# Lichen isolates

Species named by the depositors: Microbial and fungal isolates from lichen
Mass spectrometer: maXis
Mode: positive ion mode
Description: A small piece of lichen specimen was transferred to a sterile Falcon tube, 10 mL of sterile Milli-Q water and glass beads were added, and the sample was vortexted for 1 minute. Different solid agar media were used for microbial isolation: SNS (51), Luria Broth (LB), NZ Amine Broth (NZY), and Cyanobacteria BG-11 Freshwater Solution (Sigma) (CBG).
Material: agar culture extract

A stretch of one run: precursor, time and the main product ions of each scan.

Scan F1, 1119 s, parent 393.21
ABUNDANT (> 25 %): 313.16,393.21
LESS ABUNDANT (5–25 %): 58.28,95.09,154.99,173.02,173.08,185.01,186.98,187.02,189.01,266.30,312.16,315.16,320.75,323.58,331.18,349.06,349.20,351.22,391.25,392.96

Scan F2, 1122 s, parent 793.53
ABUNDANT (> 25 %): 791.72,793.52
LESS ABUNDANT (5–25 %): 159.08,189.14,193.17,226.95,249.18,265.96,269.19,324.84,339.24,361.15,375.25,377.28,496.36,709.09,735.34,755.99,790.48,791.50,793.19,793.71

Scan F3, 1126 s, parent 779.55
ABUNDANT (> 25 %): 777.55,779.54
LESS ABUNDANT (5–25 %): 90.54,97.03,173.02,226.95,283.94,300.89,301.21,362.92,371.18,450.19,465.23,470.36,497.29,499.87,567.91,708.35,714.13,776.58,777.23,777.98

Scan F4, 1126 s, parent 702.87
ABUNDANT (> 25 %): 62.54,158.97,181.08,226.84,226.95,228.14,301.22,312.03,362.93,430.91,431.91,432.94,463.20,498.90,509.98,564.48,566.88,634.85,659.95,674.10,684.60,702.48

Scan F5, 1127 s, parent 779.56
ABUNDANT (> 25 %): 777.55,779.55
LESS ABUNDANT (5–25 %): 118.12,158.96,226.95,265.97,339.15,362.92,377.20,437.19,441.29,481.06,496.29,503.85,523.33,577.00,587.47,641.84,775.76,776.77,777.20,777.72

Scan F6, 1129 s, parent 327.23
ABUNDANT (> 25 %): 327.23
LESS ABUNDANT (5–25 %): 112.08,130.06,173.43,174.09,181.23,190.90,204.51,223.01,236.42,237.11,256.21,256.96,257.28,289.16,304.74,308.79,309.21,324.83,325.17,325.26,326.99

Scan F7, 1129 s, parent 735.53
ABUNDANT (> 25 %): 735.51
LESS ABUNDANT (5–25 %): 171.13,327.22,328.22,339.28,433.39,463.15,463.19,580.36,600.16,601.16,667.17,733.21,733.52
LOW ABUNDANCE (≤ 5 %): 210.22,217.10,226.96,294.21,328.15,430.92,456.30,561.32

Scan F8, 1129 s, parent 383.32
ABUNDANT (> 25 %): 383.31
LESS ABUNDANT (5–25 %): 172.00,173.77,184.17,185.02,186.26,191.02,209.06,257.08,261.09,297.08,323.12,327.21,327.62,340.18,340.34,341.18,358.30,363.01,363.33,381.31,383.08

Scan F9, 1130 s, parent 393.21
ABUNDANT (> 25 %): 327.23,393.21
LESS ABUNDANT (5–25 %): 48.78,204.09,216.85,238.54,286.52,328.22,334.31,393.29
LOW ABUNDANCE (≤ 5 %): 61.86,158.96,172.12,188.65,247.22,277.15,321.23,333.15,366.11,391.35,392.92,393.15

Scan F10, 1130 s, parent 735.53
ABUNDANT (> 25 %): 735.52
LESS ABUNDANT (5–25 %): 45.25,97.10,98.03,226.95,321.22,327.22,350.23,362.93,440.62,463.20,560.46,581.41,593.51,594.51,595.38,616.95,667.12,668.98,733.01,733.48,735.69

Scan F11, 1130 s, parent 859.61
ABUNDANT (> 25 %): 441.30,442.30
LESS ABUNDANT (5–25 %): 315.16,443.30,857.21
LOW ABUNDANCE (≤ 5 %): 53.99,76.27,115.21,171.00,277.18,300.61,371.51,383.69,401.30,444.31,463.19,637.83,707.22,786.69,818.01,855.23,857.78

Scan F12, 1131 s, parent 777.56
ABUNDANT (> 25 %): 777.55
LESS ABUNDANT (5–25 %): 158.96,173.93,204.08,261.15,269.17,293.64,302.23,311.26,372.99,434.30,440.84,495.04,495.28,523.32,542.11,544.33,594.48,705.49,730.18,774.59,777.22
